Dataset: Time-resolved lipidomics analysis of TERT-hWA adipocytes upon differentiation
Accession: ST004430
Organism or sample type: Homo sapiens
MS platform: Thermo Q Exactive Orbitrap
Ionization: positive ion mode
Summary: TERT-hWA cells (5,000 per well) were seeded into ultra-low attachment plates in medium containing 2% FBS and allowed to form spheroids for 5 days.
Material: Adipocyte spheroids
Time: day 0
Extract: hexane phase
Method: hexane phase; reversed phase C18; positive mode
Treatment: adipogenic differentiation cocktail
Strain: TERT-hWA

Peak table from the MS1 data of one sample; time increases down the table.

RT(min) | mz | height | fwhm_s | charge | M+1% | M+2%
18.43 | 442.3021 | 7.4e4 | 440 | - | - | -
18.43 | 462.1474 | 6.5e4 | 170 | - | - | -
18.43 | 604.7910 | 4.9e4 | 88 | - | - | -
18.43 | 538.1645 | 4.9e4 | 96 | - | - | -
18.43 | 319.2848 | 4.7e4 | 56 | - | - | -
18.43 | 285.2428 | 4.5e4 | 74 | - | - | -
18.43 | 286.2746 | 3.7e4 | 32 | - | - | -
18.48 | 1010.7618 | 6.2e4 | 16 | - | - | -
18.48 | 293.1365 | 5.5e4 | 194 | - | - | -
18.48 | 495.8348 | 4.8e4 | 189 | - | - | -
18.48 | 888.7674 | 4.8e4 | 24 | - | - | -
18.48 | 426.8424 | 4.0e4 | 21 | - | - | -
18.52 | 329.2303 | 7.2e4 | 485 | - | - | -
18.52 | 399.2502 | 5.4e4 | 64 | - | - | -
18.52 | 258.2069 | 5.0e4 | 85 | - | - | -
18.52 | 399.2005 | 4.8e4 | 29 | - | - | -
18.52 | 400.9035 | 4.6e4 | 32 | - | - | -
18.52 | 350.2179 | 4.5e4 | 109 | - | - | -
18.52 | 601.4725 | 4.3e4 | 19 | - | - | -
18.52 | 289.1777 | 4.2e4 | 21 | - | - | -
18.52 | 371.8852 | 4.0e4 | 53 | - | - | -
18.57 | 438.3494 | 5.2e4 | 58 | - | - | -
18.57 | 341.2670 | 4.0e4 | 29 | - | - | -
18.61 | 1003.6598 | 4.9e4 | 19 | - | - | -
18.61 | 304.2126 | 4.2e4 | 42 | - | - | -
18.61 | 740.7657 | 3.9e4 | 21 | - | - | -
18.61 | 288.2256 | 3.7e4 | 32 | - | - | -
18.61 | 357.2040 | 3.7e4 | 16 | - | - | -
18.65 | 454.2936 | 9.5e4 | 582 | - | - | -
18.65 | 455.3143 | 5.3e4 | 96 | - | - | -
18.65 | 379.2532 | 5.1e4 | 93 | - | - | -
18.65 | 271.2272 | 4.9e4 | 34 | - | - | -
18.65 | 351.1785 | 4.4e4 | 29 | - | - | -
18.65 | 330.2642 | 4.2e4 | 37 | - | - | -
18.70 | 745.6328 | 5.1e4 | 11 | - | - | -
18.70 | 310.2010 | 4.6e4 | 45 | - | - | -
18.74 | 305.2456 | 5.8e4 | 199 | - | - | -
18.74 | 541.4515 | 5.6e4 | 173 | - | - | -
18.74 | 740.6777 | 5.4e4 | 16 | - | - | -
18.74 | 635.8804 | 5.4e4 | 149 | - | - | -
18.79 | 391.1078 | 8.4e4 | 512 | - | - | -
18.79 | 375.2145 | 5.4e4 | 82 | - | - | -
18.79 | 901.7271 | 5.3e4 | 13 | - | - | -
18.79 | 830.8085 | 4.8e4 | 80 | - | - | -
18.79 | 400.2978 | 4.8e4 | 13 | - | - | -
18.83 | 279.1804 | 5.0e4 | 130 | - | - | -
18.83 | 381.3414 | 4.5e4 | 53 | - | - | -
18.83 | 439.8726 | 4.3e4 | 90 | - | - | -
18.83 | 346.0323 | 4.2e4 | 40 | - | - | -
18.83 | 265.1051 | 4.1e4 | 93 | - | - | -
18.83 | 672.7785 | 3.9e4 | 32 | - | - | -
18.87 | 343.1734 | 6.2e4 | 410 | - | - | -
18.87 | 320.2438 | 5.1e4 | 72 | - | - | -
18.87 | 697.8512 | 3.9e4 | 29 | - | - | -
18.92 | 468.8907 | 5.2e4 | 146 | - | - | -
18.96 | 987.6853 | 2.2e5 | 16 | 1 | 72 | -
18.96 | 1003.6596 | 1.4e5 | 13 | - | - | -
18.96 | 1010.7610 | 1.1e5 | 13 | 1 | 74 | -
18.96 | 353.1575 | 5.5e4 | 61 | - | - | -
18.96 | 427.8473 | 5.1e4 | 117 | - | - | -
18.96 | 336.2384 | 4.2e4 | 13 | - | - | -
18.96 | 427.2462 | 3.9e4 | 16 | - | - | -
19.01 | 397.1841 | 6.2e4 | 276 | - | - | -
19.01 | 326.2543 | 4.6e4 | 53 | - | - | -
19.01 | 833.2427 | 4.2e4 | 21 | - | - | -
19.01 | 279.1211 | 4.0e4 | 34 | - | - | -
19.05 | 870.7550 | 5.4e4 | 13 | - | - | -
19.05 | 295.9428 | 4.8e4 | 93 | - | - | -
19.05 | 353.1942 | 4.3e4 | 32 | - | - | -
19.10 | 285.2428 | 4.1e4 | 29 | - | - | -
19.14 | 982.8236 | 7.3e4 | 11 | - | - | -
19.14 | 1032.7742 | 7.0e4 | 247 | - | - | -
19.14 | 299.2585 | 6.0e4 | 250 | - | - | -
19.14 | 315.1500 | 5.6e4 | 117 | - | - | -
19.14 | 702.5375 | 5.3e4 | 96 | - | - | -
19.14 | 780.7094 | 5.0e4 | 24 | - | - | -
19.14 | 289.1415 | 4.8e4 | 74 | - | - | -
19.18 | 959.7472 | 2.3e5 | 13 | 1 | 67 | -
19.18 | 975.7218 | 1.6e5 | 13 | 1 | 74 | -
19.18 | 1156.8352 | 1.4e5 | 19 | 1 | 76 | 36
19.18 | 954.7976 | 9.0e4 | 11 | - | - | -
19.18 | 321.2059 | 4.4e4 | 125 | - | - | -
19.18 | 371.8855 | 4.1e4 | 16 | - | - | -
19.18 | 855.8297 | 3.8e4 | 32 | - | - | -
19.23 | 964.7862 | 8.1e4 | 888 | - | - | -
19.23 | 271.0332 | 8.1e4 | 196 | - | - | -
19.23 | 421.8891 | 5.3e4 | 77 | - | - | -
19.23 | 845.8008 | 5.0e4 | 69 | - | - | -
19.23 | 464.2940 | 4.7e4 | 16 | - | - | -
19.23 | 806.7242 | 4.5e4 | 19 | - | - | -
19.27 | 1133.7590 | 1.6e5 | 13 | 1 | 91 | -
19.27 | 325.1628 | 8.9e4 | 440 | - | - | -
19.27 | 281.1365 | 6.4e4 | 408 | - | - | -
19.27 | 601.4726 | 4.2e4 | 16 | - | - | -
19.32 | 1149.7332 | 1.8e5 | 13 | 1 | 71 | 38
19.32 | 400.9035 | 5.5e4 | 72 | - | - | -
19.32 | 439.8727 | 4.8e4 | 11 | - | - | -
19.36 | 886.7695 | 7.4e4 | 579 | - | - | -
19.36 | 276.1809 | 5.3e4 | 111 | - | - | -
19.36 | 300.1811 | 5.1e4 | 77 | - | - | -
